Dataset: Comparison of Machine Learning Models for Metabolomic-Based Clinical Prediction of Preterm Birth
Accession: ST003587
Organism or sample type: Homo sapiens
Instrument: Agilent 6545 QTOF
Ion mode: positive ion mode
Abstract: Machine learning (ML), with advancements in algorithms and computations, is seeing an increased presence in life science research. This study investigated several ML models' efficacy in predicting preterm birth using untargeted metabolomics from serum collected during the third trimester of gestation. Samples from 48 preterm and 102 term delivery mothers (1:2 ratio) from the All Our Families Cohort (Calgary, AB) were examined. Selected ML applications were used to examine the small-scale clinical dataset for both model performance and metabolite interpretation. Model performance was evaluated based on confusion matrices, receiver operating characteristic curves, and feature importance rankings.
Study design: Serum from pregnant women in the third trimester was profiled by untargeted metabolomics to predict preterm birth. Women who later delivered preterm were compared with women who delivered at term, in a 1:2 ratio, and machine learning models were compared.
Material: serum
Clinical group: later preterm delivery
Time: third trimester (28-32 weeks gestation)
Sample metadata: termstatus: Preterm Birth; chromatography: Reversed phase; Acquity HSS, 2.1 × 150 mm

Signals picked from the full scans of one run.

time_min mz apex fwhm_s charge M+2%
9.81 363.176 1.0e3 4 - -
9.82 511.250 6.8e3 5 1 5
9.82 417.764 2.8e3 10 - -
9.82 528.409 2.0e3 8 - -
9.82 454.290 1.9e3 4 - -
9.83 273.109 7.1e3 3 1 -
9.83 531.858 5.3e3 12 - -
9.83 554.373 2.1e3 12 - -
9.83 249.182 1.7e3 16 - -
9.83 347.160 8.8e2 4 - -
9.83 132.003 1.1e3 20 - -
9.84 763.558 9.1e2 10 - -
9.84 279.194 6.9e3 4 - -
9.84 532.360 3.1e3 12 - -
9.84 437.193 3.1e3 7 1 -
9.84 202.590 1.8e3 4 2 -
9.84 392.772 1.4e3 10 2 -
9.85 186.956 1.0e3 21 - -
9.85 395.249 6.5e3 11 2 -
9.85 391.163 3.1e3 4 1 -
9.85 315.231 9.4e2 4 - -
9.86 311.197 2.3e3 4 1 -
9.86 762.555 2.1e3 11 - -
9.86 535.338 1.6e3 14 - -
9.86 280.197 1.0e3 4 - -
9.86 767.511 7.1e3 11 1 7
9.86 471.287 1.1e3 12 3 -
9.86 532.861 1.1e3 11 - -
9.86 379.207 9.3e2 5 - -
9.87 497.270 1.8e3 9 - -
9.87 453.280 1.7e3 6 - -
9.87 508.337 1.3e3 4 1 -
9.87 671.446 1.0e3 12 - -
9.88 451.265 1.8e3 4 1 -
9.89 603.295 1.0e3 4 - -
9.89 586.307 1.0e3 4 1 -
9.89 673.422 1.7e3 13 2 -
9.90 297.145 1.5e3 4 2 -
9.90 670.944 1.3e3 13 1 -
9.90 381.223 2.3e3 6 1 -
9.90 271.187 1.9e3 4 1 -
9.91 434.225 4.1e3 3 1 -
9.91 580.290 1.0e3 5 1 -
9.91 507.367 9.5e2 13 - -
9.92 456.611 1.1e3 12 - -
9.92 510.347 3.3e3 12 2 -
9.92 437.210 1.4e3 3 1 25
9.94 365.192 1.1e3 5 - -
9.94 509.845 6.2e3 11 1 -
9.94 648.931 2.0e3 13 1 -
9.95 546.354 4.3e3 4 1 10
9.95 651.409 3.0e3 13 2 -
9.95 125.986 2.3e3 20 - -
9.95 280.190 1.6e3 4 - -
9.95 568.335 1.6e3 4 - -
9.95 501.331 1.3e3 14 2 -
9.95 317.207 1.2e3 7 - -
9.96 718.529 2.4e3 10 1 -
9.96 315.193 1.2e3 4 - -
9.96 292.654 1.1e3 4 2 -
9.96 310.155 2.3e3 3 1 32
9.97 489.338 7.0e3 7 - -
9.97 649.433 1.4e3 12 - -
9.97 484.382 1.2e3 8 1 -
9.97 185.587 1.6e3 4 2 -
9.97 294.205 1.3e3 4 - -
9.97 161.096 1.2e3 3 - -
9.97 194.593 1.0e3 4 - -
9.97 206.101 9.3e2 4 - -
9.98 299.160 3.2e3 4 1 -
9.98 370.257 1.3e3 4 1 -
9.98 84.960 1.3e3 19 - -
9.99 451.265 1.9e3 4 1 -
9.99 373.237 1.6e3 12 2 -
9.99 209.117 9.5e2 4 - -
9.99 101.950 1.1e3 17 - -
9.99 157.083 1.0e3 17 - -
10.00 570.354 2.4e3 4 - -
10.00 423.197 1.7e3 5 1 -
10.00 479.319 1.5e3 11 - -
10.01 627.420 2.0e3 10 - -
10.01 487.832 6.5e3 10 2 -
10.01 629.396 5.0e3 10 1 -
10.01 141.958 1.0e3 19 - -
10.02 437.213 6.3e3 4 1 -
10.02 91.007 1.1e3 20 - -
10.02 246.623 2.2e3 4 2 -
10.03 476.274 3.3e3 3 1 -
10.03 534.359 1.9e3 5 1 -
10.04 313.234 1.2e3 8 - -
10.04 495.291 3.0e3 3 1 12
10.04 629.898 2.8e3 11 - -
10.04 626.918 2.6e3 12 - -
10.04 517.335 1.4e3 6 - -
10.04 505.310 1.2e3 6 3 -
10.04 499.325 1.0e3 4 - -
10.04 463.341 8.8e2 14 2 -
10.05 604.905 3.3e3 14 - -
10.05 680.462 3.0e3 11 - -
10.05 269.208 2.9e3 6 1 -
